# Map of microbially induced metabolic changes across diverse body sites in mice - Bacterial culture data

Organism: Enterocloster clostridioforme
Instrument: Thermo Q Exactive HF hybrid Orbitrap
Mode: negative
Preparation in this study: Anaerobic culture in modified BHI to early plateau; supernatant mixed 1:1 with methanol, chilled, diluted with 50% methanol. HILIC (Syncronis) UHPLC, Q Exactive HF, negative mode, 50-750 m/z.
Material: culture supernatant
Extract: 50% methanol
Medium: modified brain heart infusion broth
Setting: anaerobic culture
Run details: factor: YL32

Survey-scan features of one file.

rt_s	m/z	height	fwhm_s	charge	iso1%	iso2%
128	184.934	2.0e4	50	-	-	-
128	84.990	1.4e4	17	-	-	-
129	226.119	8.4e4	25	1	10	-
129	212.055	3.4e4	9	1	8	-
130	227.103	4.1e4	14	1	12	-
130	309.105	1.9e4	22	-	-	-
133	190.050	2.6e4	10	1	12	-
133	357.165	1.2e4	18	-	-	-
136	146.927	1.6e4	15	-	-	-
136	261.063	1.0e4	17	-	-	-
137	286.946	1.1e4	27	-	-	-
137	119.059	1.3e4	17	-	-	-
138	187.021	6.0e4	27	1	7	-
138	115.897	1.7e4	42	-	-	-
138	181.097	1.1e4	16	-	-	-
139	105.960	8.5e4	58	-	-	-
139	169.833	4.7e4	20	-	-	-
139	345.129	3.8e4	12	1	16	-
139	261.058	2.3e4	18	1	9	-
139	325.012	2.3e4	14	-	-	-
139	239.076	2.3e4	13	-	-	-
139	227.091	2.0e4	16	1	13	-
139	204.050	1.8e4	22	-	-	-
139	473.163	1.5e4	11	1	21	-
139	468.216	1.5e4	9	-	-	-
139	275.102	1.3e4	18	-	-	-
139	341.043	1.1e4	15	-	-	-
139	225.149	1.1e4	13	-	-	-
139	277.095	9.3e3	20	-	-	-
140	101.024	2.9e4	17	-	-	-
140	361.160	2.7e4	14	1	17	-
140	171.040	1.6e4	14	-	-	-
140	451.181	7.2e4	12	1	23	-
140	167.836	5.1e4	20	-	-	-
140	367.110	2.0e4	14	1	18	-
140	171.831	1.9e4	21	-	-	-
140	489.194	1.5e4	14	1	29	-
140	452.213	1.4e4	14	-	-	-
140	171.830	1.3e4	23	-	-	-
141	201.957	3.0e4	30	-	-	-
141	259.074	2.2e4	17	1	12	-
141	483.244	1.8e4	17	1	25	-
141	226.084	1.8e4	15	-	-	-
141	310.103	1.3e4	19	1	22	-
141	219.959	1.1e4	14	-	-	-
142	467.212	6.4e4	14	1	23	-
142	293.074	3.8e4	20	-	-	-
142	169.834	1.9e4	20	-	-	-
142	136.862	1.5e4	28	-	-	-
142	332.085	1.5e4	22	-	-	-
142	119.010	1.4e4	11	-	-	-
142	348.116	1.1e4	22	-	-	-
143	326.134	2.0e4	24	1	20	-
143	141.019	1.8e4	9	-	-	-
144	186.933	9.8e3	21	-	-	-
144	96.960	9.7e3	52	-	-	-
145	412.052	9.2e3	4	-	-	-
146	100.926	1.2e4	3	-	-	-
148	100.926	1.5e4	21	-	-	-
149	343.149	5.6e4	17	1	17	-
150	146.927	1.8e4	8	-	-	-
152	209.066	1.4e4	54	-	-	-
153	83.025	5.8e4	51	-	-	-
153	146.927	1.4e4	14	-	-	-
155	206.081	7.8e4	13	1	11	-
155	129.019	1.2e4	12	-	-	-
157	202.108	6.0e4	15	1	9	-
157	139.944	4.3e4	27	-	-	-
159	69.009	1.0e4	5	-	-	-
161	155.939	1.2e4	95	-	-	-
162	88.040	5.7e4	13	-	-	-
162	191.057	1.3e4	8	-	-	-
162	295.090	1.0e4	17	-	-	-
163	192.066	9.0e4	17	-	-	-
163	100.926	1.6e4	8	-	-	-
163	131.054	1.1e4	13	-	-	-
164	229.118	1.1e4	20	-	-	-
165	100.926	1.3e4	2	-	-	-
166	146.927	1.3e4	5	-	-	-
167	260.103	1.5e4	30	-	-	-
168	100.926	1.7e4	3	-	-	-
168	196.061	9.6e3	15	-	-	-
169	236.092	1.3e4	14	-	-	-
170	157.870	9.1e3	24	-	-	-
171	244.027	1.3e4	5	-	-	-
172	155.865	2.6e4	31	-	-	-
172	157.871	1.2e4	8	-	-	-
173	190.011	1.8e4	15	-	-	-
173	216.087	1.2e4	14	-	-	-
173	204.904	1.0e4	29	-	-	-
174	197.056	9.0e4	17	-	-	-
174	105.960	7.9e4	21	-	-	-
174	176.038	7.2e4	14	1	6	6
174	224.802	3.3e4	24	-	-	-
174	221.949	2.7e4	16	-	-	-
174	247.808	1.4e4	28	-	-	-
174	157.871	1.2e4	3	-	-	-
174	176.874	1.1e4	30	-	-	-
174	344.090	9.9e3	20	-	-	-
174	289.962	9.2e3	12	-	-	-
174	226.801	1.1e4	26	-	-	-
175	313.049	1.9e4	12	1	12	-
175	244.027	1.6e4	4	-	-	-
176	155.873	3.1e4	20	-	-	-
176	198.022	2.5e4	10	-	-	-
176	115.897	1.4e4	32	-	-	-
176	184.043	1.3e4	13	-	-	-
176	295.128	1.1e4	14	-	-	-
177	105.989	7.8e4	59	-	-	-
177	153.868	4.3e4	32	-	-	-
177	116.035	3.9e4	14	1	5	-
177	157.871	1.2e4	4	-	-	-
177	161.045	2.6e4	19	-	-	-
178	202.907	3.0e4	37	-	-	-
178	251.947	2.7e4	33	-	-	-
179	188.092	2.3e4	23	-	-	-
179	146.927	1.4e4	5	-	-	-
179	253.793	1.2e4	32	-	-	-
179	212.055	9.8e3	17	-	-	-
180	84.990	2.1e4	33	-	-	-
180	85.999	1.3e4	30	-	-	-
180	170.056	1.0e4	23	-	-	-
182	244.075	4.8e4	21	-	-	-
183	100.926	1.3e4	3	-	-	-
184	182.045	1.7e4	17	-	-	-
184	146.927	1.2e4	5	-	-	-
185	188.056	3.6e4	18	1	9	-
185	231.043	1.8e4	14	-	-	-
185	100.926	1.6e4	6	-	-	-
185	240.134	1.5e4	25	-	-	-
188	309.108	1.5e4	8	-	-	-
189	117.055	3.0e4	24	-	-	-
189	212.936	1.5e4	51	-	-	-
189	225.914	1.1e4	31	-	-	-
190	57.975	1.6e4	45	-	-	-
190	106.041	1.3e4	29	-	-	-
191	138.019	3.2e4	7	-	-	-
192	68.014	8.7e4	108	-	-	-
192	312.119	5.5e4	8	1	17	-
192	166.053	3.0e4	31	-	-	-
192	183.113	1.1e4	11	-	-	-
192	249.084	1.0e4	7	-	-	-
192	189.920	1.0e4	39	-	-	-
192	147.029	9.9e3	8	-	-	-
192	215.103	9.5e3	17	-	-	-
193	295.090	4.7e4	7	1	12	-
193	334.100	3.8e4	6	1	12	-
193	137.024	2.1e4	7	-	-	-
193	109.933	1.2e4	60	-	-	-
193	124.001	6.9e4	5	-	-	-
193	169.025	3.5e4	6	-	-	-
193	191.007	2.8e4	6	-	-	-
193	146.923	1.6e4	5	-	-	-
193	151.996	1.4e4	9	-	-	-
193	56.995	1.2e4	5	-	-	-
194	184.934	8.4e4	8	1	6	-
194	135.894	5.2e4	32	1	6	26
194	181.939	3.7e4	7	-	-	-
194	192.928	2.0e4	5	-	-	-
194	136.051	1.4e4	7	-	-	-
194	74.962	1.3e4	11	-	-	-
194	199.058	1.1e4	5	-	-	-
194	140.944	1.1e4	13	-	-	-
194	185.948	9.7e3	6	-	-	-
195	165.055	5.6e4	28	1	9	-
195	110.035	4.4e4	7	-	-	-
195	111.019	3.8e4	25	-	-	-
195	251.921	3.4e4	10	-	-	-
195	132.900	2.5e4	18	-	-	-
195	133.014	1.4e4	9	-	-	-
196	500.782	2.0e4	14	-	-	-
196	128.928	1.4e4	13	-	-	-
196	191.019	1.4e4	6	-	-	-
196	395.014	9.6e3	13	-	-	-
196	244.847	8.7e4	10	-	-	-
196	201.858	6.3e4	10	-	-	-
196	236.816	4.4e4	9	-	-	-
196	297.732	3.6e4	5	1	19	47
196	235.819	3.4e4	9	-	-	-
196	100.914	3.2e4	2	-	-	-
196	295.735	3.1e4	4	-	-	-
196	102.937	3.0e4	21	-	-	-
196	198.863	2.8e4	12	-	-	-
196	115.897	2.1e4	13	-	-	-
196	245.848	2.0e4	12	-	-	-
196	115.943	2.0e4	12	1	12	-
196	129.936	1.6e4	15	-	-	-
196	253.793	1.6e4	7	-	-	-
196	310.840	1.5e4	12	-	-	-
196	232.824	1.4e4	10	-	-	-
196	202.856	1.4e4	11	-	-	-
196	144.890	1.4e4	2	-	-	-
196	144.955	1.3e4	8	-	-	-
196	202.881	1.1e4	12	-	-	-
196	237.816	9.5e3	9	-	-	-
197	146.927	3.2e4	18	-	-	-
197	194.905	2.7e4	22	-	-	-
197	182.988	2.3e4	5	-	-	-
197	199.850	1.4e4	15	-	-	-
197	255.790	1.1e4	6	-	-	-
197	187.097	9.4e3	16	-	-	-
198	214.107	4.8e4	7	1	8	-
198	100.926	2.3e4	3	-	-	-
198	280.079	1.2e4	8	-	-	-
198	83.930	9.6e3	21	-	-	-
199	100.914	3.6e4	4	-	-	-
199	115.897	2.4e4	4	-	-	-
199	144.890	1.5e4	11	-	-	-
199	343.138	1.4e4	13	-	-	-
199	543.779	1.4e4	16	-	-	-
199	101.941	1.1e4	46	-	-	-
199	118.926	9.9e3	7	-	-	-
200	230.102	2.3e4	8	1	13	-
201	332.085	1.3e4	11	-	-	-
201	70.029	1.1e4	4	-	-	-
201	100.952	2.9e4	12	-	-	-
201	261.063	2.6e4	10	-	-	-
201	182.006	2.3e4	8	-	-	-
202	293.074	4.5e4	12	1	14	-
202	309.108	3.8e4	12	-	-	-
202	310.103	2.9e4	11	1	17	-
202	263.102	2.5e4	15	-	-	-
202	318.069	1.8e4	9	-	-	-
202	219.076	1.4e4	12	-	-	-
202	451.181	1.1e4	8	-	-	-
202	196.810	1.1e4	32	-	-	-
203	201.801	6.7e4	32	-	-	-
203	218.102	5.6e4	21	1	9	-
203	246.846	4.1e4	33	-	-	-
203	195.811	4.1e4	32	-	-	-
203	100.952	3.1e4	11	-	-	-
203	250.107	1.8e4	9	-	-	-
203	243.043	1.4e4	7	-	-	-
203	437.166	1.2e4	6	-	-	-
203	296.087	1.1e4	9	-	-	-
203	167.082	1.1e4	11	-	-	-
204	279.058	4.0e4	9	1	9	-
204	115.944	2.2e4	12	-	-	-
204	144.955	1.4e4	12	-	-	-
204	498.782	9.5e3	13	-	-	-
204	181.071	2.7e4	12	-	-	-
204	325.139	1.2e4	10	-	-	-
205	100.952	2.7e4	7	-	-	-
205	248.843	1.2e4	29	-	-	-
206	115.943	1.9e4	7	-	-	-
206	250.071	1.6e4	8	-	-	-
206	118.926	1.4e4	12	-	-	-
206	144.955	1.2e4	7	-	-	-
207	281.074	1.7e4	9	-	-	-
207	320.085	9.5e3	9	-	-	-
207	145.050	9.3e3	31	-	-	-
207	109.999	2.5e4	7	-	-	-
207	125.928	1.1e4	4	-	-	-
207	298.103	1.1e4	8	-	-	-
208	121.981	2.9e4	7	-	-	-
208	167.055	1.5e4	15	-	-	-
209	135.031	8.4e4	10	1	5	-
209	107.956	1.6e4	9	-	-	-
209	243.097	5.9e4	7	1	13	-
209	329.134	5.3e4	11	1	15	-
209	224.802	5.2e4	11	-	-	-
209	212.055	3.6e4	8	1	12	-
209	157.025	2.9e4	7	-	-	-
209	209.066	2.2e4	11	-	-	-
209	158.045	1.7e4	7	-	-	-
209	226.801	1.6e4	10	-	-	-
209	170.045	1.1e4	10	-	-	-
209	226.799	1.0e4	7	-	-	-
210	226.829	6.2e4	10	-	-	-
210	380.712	1.8e4	7	-	-	-
210	287.745	1.5e4	11	-	-	-
210	289.742	1.4e4	13	-	-	-
210	276.111	1.3e4	8	-	-	-
210	351.079	1.1e4	7	-	-	-
211	266.063	3.4e4	7	1	13	-
211	100.914	2.5e4	9	-	-	-
211	144.045	1.5e4	11	-	-	-
211	344.006	9.1e3	6	-	-	-
212	93.009	1.3e4	7	-	-	-
212	157.871	1.1e4	14	-	-	-
212	100.926	3.2e4	26	-	-	-
212	100.914	1.4e4	4	-	-	-
213	103.040	7.1e4	49	1	5	-
213	84.990	6.4e4	4	-	-	-
213	59.996	2.4e4	4	-	-	-
213	100.952	2.0e4	7	-	-	-
213	160.061	2.0e4	8	-	-	-
213	115.944	1.7e4	7	-	-	-
213	286.139	1.6e4	9	-	-	-
213	115.897	1.5e4	9	-	-	-
213	273.901	1.4e4	17	-	-	-
213	144.955	9.6e3	19	-	-	-
214	220.813	8.1e4	13	-	-	-
214	244.849	3.9e4	33	-	-	-
214	98.949	2.7e4	7	-	-	-
215	96.960	5.0e4	7	-	-	-
215	83.025	4.4e4	25	-	-	-
215	124.954	2.4e4	8	-	-	-
215	346.103	1.5e4	7	-	-	-
215	329.074	1.0e4	7	-	-	-
215	274.118	2.3e4	10	1	12	-
217	129.019	5.9e4	6	-	-	-
217	243.080	1.5e4	10	-	-	-
217	220.064	1.4e4	7	-	-	-
217	330.075	9.2e3	8	-	-	-
218	174.076	2.6e4	8	-	-	-
219	102.019	4.9e4	27	-	-	-
219	93.009	3.2e4	5	-	-	-
219	199.123	1.5e4	6	-	-	-
219	157.871	1.3e4	3	-	-	-
220	115.003	2.5e4	2	-	-	-
221	107.025	3.1e4	5	-	-	-
221	155.082	2.6e4	8	-	-	-
221	311.085	1.4e4	10	-	-	-
221	139.051	9.7e3	8	-	-	-
221	94.004	8.1e4	14	-	-	-
221	272.103	3.7e4	11	-	-	-
221	399.150	3.3e4	5	1	18	-
221	258.108	3.0e4	7	-	-	-
221	221.053	2.8e4	8	-	-	-
221	318.108	2.7e4	11	1	17	-
221	298.996	2.6e4	8	-	-	-
221	115.003	2.6e4	4	-	-	-
221	200.069	2.0e4	8	-	-	-
221	373.171	1.9e4	5	-	-	-
221	241.079	1.8e4	8	-	-	-
221	257.030	1.8e4	7	-	-	-
221	422.116	1.4e4	8	-	-	-
221	283.032	1.1e4	9	-	-	-
221	337.100	1.0e4	8	-	-	-
222	236.092	8.0e4	6	1	12	-
222	61.988	6.8e4	24	-	-	-
222	284.087	3.1e4	7	1	14	-
222	306.069	2.8e4	8	-	-	-
222	235.048	1.3e4	7	-	-	-
222	100.952	1.3e4	7	-	-	-
222	321.108	1.2e4	7	-	-	-
222	138.055	1.0e4	7	-	-	-
223	222.810	4.6e4	11	-	-	-
224	155.034	6.1e4	7	1	7	-
224	199.124	1.1e4	6	-	-	-
224	115.944	1.0e4	16	-	-	-
224	269.853	2.2e4	16	-	-	-
224	196.072	1.3e4	10	-	-	-
224	178.871	1.2e4	22	-	-	-
225	306.093	5.9e4	27	1	9	-
225	93.009	4.5e4	6	-	-	-
225	119.036	2.3e4	6	-	-	-
225	231.043	1.6e4	8	-	-	-
225	367.149	1.2e4	8	-	-	-
225	398.101	1.2e4	5	-	-	-
226	116.035	4.5e4	14	-	-	-
226	266.826	2.3e4	4	-	-	-
226	258.090	1.0e4	11	-	-	-
228	222.810	7.0e4	9	-	-	-
228	267.856	3.9e4	16	-	-	-
228	231.076	2.4e4	8	1	19	-
228	216.087	1.5e4	7	-	-	-
228	100.914	1.2e4	17	-	-	-
228	191.055	9.1e3	20	-	-	-
229	158.900	8.8e4	11	-	-	-
229	161.045	7.4e4	46	-	-	-
229	143.034	6.4e4	11	1	7	-
229	215.103	4.2e4	9	-	-	-
229	285.054	1.5e4	7	-	-	-
229	227.139	9.7e3	18	-	-	-
229	142.995	9.6e3	40	-	-	-
229	113.024	3.7e4	7	-	-	-
229	89.008	1.8e4	8	-	-	-
230	157.013	1.8e4	6	-	-	-
230	151.947	1.1e4	15	-	-	-
231	93.009	6.8e4	7	-	-	-
232	148.007	1.9e4	8	-	-	-
232	309.173	1.7e4	4	-	-	-
232	270.941	3.8e4	77	-	-	-
232	129.016	3.7e4	53	-	-	-
232	230.066	2.6e4	7	-	-	-
232	147.029	1.2e4	7	-	-	-
232	198.076	1.0e4	7	-	-	-
232	137.966	1.0e4	12	-	-	-
233	159.077	8.8e4	6	1	5	-
233	176.874	4.4e4	25	-	-	-
233	157.871	3.4e4	25	-	-	-
233	249.807	3.0e4	7	-	-	-
233	138.019	2.8e4	11	-	-	-
233	225.913	2.8e4	20	-	-	-
233	283.102	2.7e4	11	-	-	-
233	297.934	1.4e4	15	-	-	-
233	278.087	1.3e4	6	-	-	-
233	300.119	1.1e4	13	-	-	-
233	353.199	9.2e3	5	-	-	-
234	312.191	5.5e4	7	1	18	-
234	229.047	4.7e4	10	-	-	-
234	299.033	2.2e4	5	-	-	-
234	208.850	1.1e4	8	-	-	-
234	136.862	9.6e3	4	-	-	-
235	290.862	5.7e4	11	-	-	-
235	193.071	3.2e4	9	-	-	-
235	325.118	2.5e4	9	1	22	-
235	292.859	1.4e4	9	-	-	-
